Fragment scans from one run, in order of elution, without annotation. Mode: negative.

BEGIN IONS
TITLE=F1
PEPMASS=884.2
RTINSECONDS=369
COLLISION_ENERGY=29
723.6 14
749.5 23
750.7 4
806.3 12
808.4 100
820.6 3
822.7 4
END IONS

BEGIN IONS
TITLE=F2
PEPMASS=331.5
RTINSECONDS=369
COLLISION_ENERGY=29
313.3 100
314.2 23
331.4 25
END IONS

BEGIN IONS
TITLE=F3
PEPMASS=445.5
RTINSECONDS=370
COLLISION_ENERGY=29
162.2 5
177.0 13
190.9 13
295.3 5
313.2 100
314.2 22
331.4 20
332.5 5
415.4 41
416.4 13
427.5 15
428.4 5
END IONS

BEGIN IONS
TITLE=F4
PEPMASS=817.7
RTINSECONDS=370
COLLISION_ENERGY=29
537.3 100
538.4 42
539.4 10
559.3 30
560.3 21
561.3 59
562.4 13
815.5 4
END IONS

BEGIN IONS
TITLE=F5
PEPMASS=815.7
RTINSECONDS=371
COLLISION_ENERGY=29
537.4 100
538.4 26
559.3 89
560.3 20
END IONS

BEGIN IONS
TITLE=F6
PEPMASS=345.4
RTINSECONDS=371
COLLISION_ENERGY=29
313.4 100
314.3 18
331.3 28
332.4 7
END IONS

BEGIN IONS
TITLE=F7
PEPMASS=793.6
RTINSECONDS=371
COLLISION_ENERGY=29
225.0 4
537.4 100
538.5 21
701.8 9
END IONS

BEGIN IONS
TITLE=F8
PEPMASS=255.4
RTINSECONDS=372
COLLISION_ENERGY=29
237.2 10
238.4 2
255.2 100
END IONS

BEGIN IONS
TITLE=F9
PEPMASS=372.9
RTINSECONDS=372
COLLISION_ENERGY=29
331.2 6
341.4 100
342.4 11
354.6 6
355.3 11
356.4 7
359.3 40
360.4 5
373.3 6
END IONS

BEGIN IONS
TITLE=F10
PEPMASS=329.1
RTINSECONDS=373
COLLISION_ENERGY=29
246.1 3
255.2 29
285.1 7
286.2 3
293.1 7
297.0 4
310.1 15
311.2 100
312.4 25
313.1 4
329.4 10
END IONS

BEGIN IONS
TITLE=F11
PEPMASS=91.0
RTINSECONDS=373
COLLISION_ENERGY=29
59.0 2
71.0 2
89.0 2
90.8 100
END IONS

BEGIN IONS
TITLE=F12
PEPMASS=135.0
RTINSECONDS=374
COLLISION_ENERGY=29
90.9 100
134.8 10
END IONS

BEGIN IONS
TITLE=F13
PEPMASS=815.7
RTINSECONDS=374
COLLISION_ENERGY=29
537.4 62
538.4 14
559.4 100
560.4 24
END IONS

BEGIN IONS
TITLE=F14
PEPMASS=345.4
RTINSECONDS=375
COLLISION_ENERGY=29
313.3 100
314.3 20
331.3 29
332.3 7
END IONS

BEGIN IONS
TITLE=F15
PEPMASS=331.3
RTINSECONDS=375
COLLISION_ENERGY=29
313.4 100
314.4 17
331.2 26
END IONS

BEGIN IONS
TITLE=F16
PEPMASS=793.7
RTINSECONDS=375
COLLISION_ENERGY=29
225.0 4
537.3 100
538.4 25
701.7 10
END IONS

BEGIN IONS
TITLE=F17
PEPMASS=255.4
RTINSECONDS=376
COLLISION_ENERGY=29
121.0 1
138.9 1
184.9 1
210.0 1
210.9 2
235.2 1
237.2 15
238.2 4
255.2 100
END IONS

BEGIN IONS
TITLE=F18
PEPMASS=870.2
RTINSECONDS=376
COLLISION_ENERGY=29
504.4 4
519.3 10
722.8 4
723.5 32
749.6 46
750.6 11
793.4 8
806.6 4
807.9 14
808.6 100
END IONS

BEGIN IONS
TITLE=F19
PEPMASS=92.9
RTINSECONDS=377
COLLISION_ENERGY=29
61.9 1
72.1 1
92.8 100
END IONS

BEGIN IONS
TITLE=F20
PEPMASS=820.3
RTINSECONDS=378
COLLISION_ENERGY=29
419.3 3
538.4 6
539.3 4
561.4 4
562.3 5
673.4 27
699.5 100
700.4 13
743.5 13
757.9 4
758.7 42
END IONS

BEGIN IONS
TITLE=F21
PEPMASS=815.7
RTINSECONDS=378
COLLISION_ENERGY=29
537.4 78
538.4 16
559.3 100
560.4 27
END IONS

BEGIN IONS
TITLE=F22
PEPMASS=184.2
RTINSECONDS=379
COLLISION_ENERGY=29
68.7 4
88.0 5
88.9 42
89.9 15
90.9 12
91.8 9
92.8 4
110.9 4
114.9 7
116.0 12
119.7 6
120.8 24
121.8 7
122.9 5
123.9 15
131.8 3
132.8 11
133.8 12
134.9 5
139.0 13
140.0 10
140.9 15
144.8 6
145.8 28
147.0 16
148.0 6
151.9 5
152.8 9
153.8 12
155.1 7
155.9 5
164.0 5
164.8 38
165.9 100
167.0 8
171.0 5
END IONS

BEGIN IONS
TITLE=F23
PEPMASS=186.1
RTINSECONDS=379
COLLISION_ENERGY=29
88.8 5
89.8 10
90.9 17
91.8 17
92.9 13
93.8 11
103.8 4
109.8 8
110.9 7
111.7 7
114.9 9
115.9 23
116.9 13
121.7 19
123.0 20
123.9 47
125.0 22
127.2 4
132.9 4
134.8 9
136.0 5
139.4 6
140.9 18
141.8 9
145.9 17
146.9 37
148.0 42
149.0 10
153.6 9
154.9 19
156.9 4
165.8 49
166.9 100
167.8 56
168.9 5
186.0 16
END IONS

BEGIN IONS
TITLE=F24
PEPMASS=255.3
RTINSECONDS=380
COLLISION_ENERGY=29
122.0 1
139.0 1
153.1 1
180.8 1
187.2 1
191.9 1
193.0 2
195.0 1
203.8 1
211.1 6
223.0 3
226.1 1
227.0 1
234.6 2
235.3 1
236.3 2
237.2 17
238.3 3
251.3 1
255.2 100
END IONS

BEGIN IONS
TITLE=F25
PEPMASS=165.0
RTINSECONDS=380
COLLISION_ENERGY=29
58.9 6
59.9 8
60.8 13
71.9 6
73.8 29
74.8 33
75.8 9
83.9 13
84.8 8
86.8 37
87.8 7
91.8 13
92.8 83
99.8 29
100.9 54
101.9 26
102.8 20
104.8 7
105.9 8
114.8 7
117.9 9
119.0 16
119.8 15
121.0 89
121.9 9
131.9 13
133.0 100
134.0 46
136.0 35
136.9 89
146.0 6
146.9 29
148.0 8
149.0 67
149.9 10
164.8 36
END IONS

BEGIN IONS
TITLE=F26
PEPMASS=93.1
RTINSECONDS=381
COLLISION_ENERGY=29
73.0 1
92.8 100
END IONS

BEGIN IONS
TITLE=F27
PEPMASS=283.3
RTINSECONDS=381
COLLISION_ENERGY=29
96.6 4
116.8 5
140.9 5
160.0 5
166.7 8
188.6 4
197.9 4
207.1 6
221.1 23
224.9 5
227.3 10
228.8 11
236.2 4
238.8 26
239.4 5
240.1 5
252.0 8
252.9 7
256.2 5
262.0 4
264.4 33
265.3 96
266.3 38
268.7 4
275.9 8
276.9 5
283.3 100
END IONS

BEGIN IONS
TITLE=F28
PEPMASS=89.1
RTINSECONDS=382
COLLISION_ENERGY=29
87.9 14
88.8 100
END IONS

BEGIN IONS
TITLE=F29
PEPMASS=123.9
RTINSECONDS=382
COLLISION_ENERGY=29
59.8 9
61.7 100
79.5 73
90.7 11
91.9 10
92.9 8
94.7 3
103.9 8
104.8 28
105.9 6
123.8 43
END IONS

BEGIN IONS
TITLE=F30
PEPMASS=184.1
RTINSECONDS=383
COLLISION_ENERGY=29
68.8 10
71.8 6
88.9 59
89.9 13
90.9 25
91.7 9
92.9 6
102.8 6
110.8 9
114.9 7
116.0 10
119.9 11
120.8 35
121.7 6
123.9 22
126.4 7
132.9 19
133.8 9
136.0 8
138.4 10
139.1 24
140.2 25
141.0 44
144.9 13
145.9 41
146.9 33
147.9 15
153.0 17
154.0 11
155.1 20
157.0 5
164.0 8
164.9 99
165.9 100
167.1 8
170.8 23
END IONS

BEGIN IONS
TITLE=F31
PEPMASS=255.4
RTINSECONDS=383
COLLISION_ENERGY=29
80.8 2
108.7 3
149.1 3
155.0 1
160.8 1
180.8 1
182.8 1
185.6 1
186.9 5
192.2 2
193.0 2
195.1 2
208.9 2
209.9 4
211.1 11
212.0 1
222.1 6
223.2 9
229.0 3
234.4 3
235.4 1
237.1 31
238.2 4
239.4 1
247.1 2
255.2 100
END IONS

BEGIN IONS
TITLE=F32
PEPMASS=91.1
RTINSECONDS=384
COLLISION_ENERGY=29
71.9 1
90.8 100
END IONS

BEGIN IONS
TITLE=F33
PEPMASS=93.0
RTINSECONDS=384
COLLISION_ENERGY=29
72.0 1
72.9 1
73.9 1
92.7 100
END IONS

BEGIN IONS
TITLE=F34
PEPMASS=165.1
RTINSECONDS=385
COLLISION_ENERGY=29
58.9 6
59.6 4
60.8 18
73.8 22
74.9 20
75.9 6
83.7 11
86.9 14
87.9 4
91.6 4
92.8 72
99.9 15
100.9 41
101.9 35
102.9 26
103.7 10
114.9 12
117.8 5
118.9 14
120.0 15
120.8 62
121.9 8
130.7 4
131.9 11
132.9 100
134.0 37
134.9 13
136.0 39
137.0 94
138.0 8
145.9 9
146.9 29
148.0 13
149.0 44
149.9 5
164.9 22
END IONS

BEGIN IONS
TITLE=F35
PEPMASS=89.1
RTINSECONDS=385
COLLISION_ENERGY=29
70.9 1
88.8 100
END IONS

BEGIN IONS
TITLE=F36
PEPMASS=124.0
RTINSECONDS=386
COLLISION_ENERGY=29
59.8 7
61.7 100
79.1 25
79.8 66
90.9 4
91.8 7
92.8 6
97.1 3
103.8 12
104.8 39
106.0 5
123.8 52
END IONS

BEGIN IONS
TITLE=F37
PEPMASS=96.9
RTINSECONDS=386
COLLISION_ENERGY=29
52.8 3
96.7 100
END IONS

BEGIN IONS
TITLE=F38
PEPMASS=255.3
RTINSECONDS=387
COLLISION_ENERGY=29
92.6 1
142.1 2
143.9 1
169.9 1
183.4 1
196.9 3
208.1 2
210.0 1
210.9 10
218.9 2
223.1 2
224.9 13
232.8 4
234.4 8
236.3 5
237.2 26
238.2 5
239.3 4
240.8 5
241.8 6
255.1 100
END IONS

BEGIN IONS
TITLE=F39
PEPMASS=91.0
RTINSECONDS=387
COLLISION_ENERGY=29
89.8 9
90.8 100
END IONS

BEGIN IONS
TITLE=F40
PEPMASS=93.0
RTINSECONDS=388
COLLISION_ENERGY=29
70.9 1
92.7 100
END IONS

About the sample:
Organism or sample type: Nicotiana tabacum
Preparation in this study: Lyophilized leaf (6 mg) extracted in methanol with recovery standards on a MicroLab STAR system; split for LC and GC. LC-MS on Thermo LTQ in positive and negative ion modes.
Material: leaf
Method: LC-MS negative ion mode, Thermo LTQ
Strain: White Burley
Title: M-CMV infected Nicotiana tabacum
Repository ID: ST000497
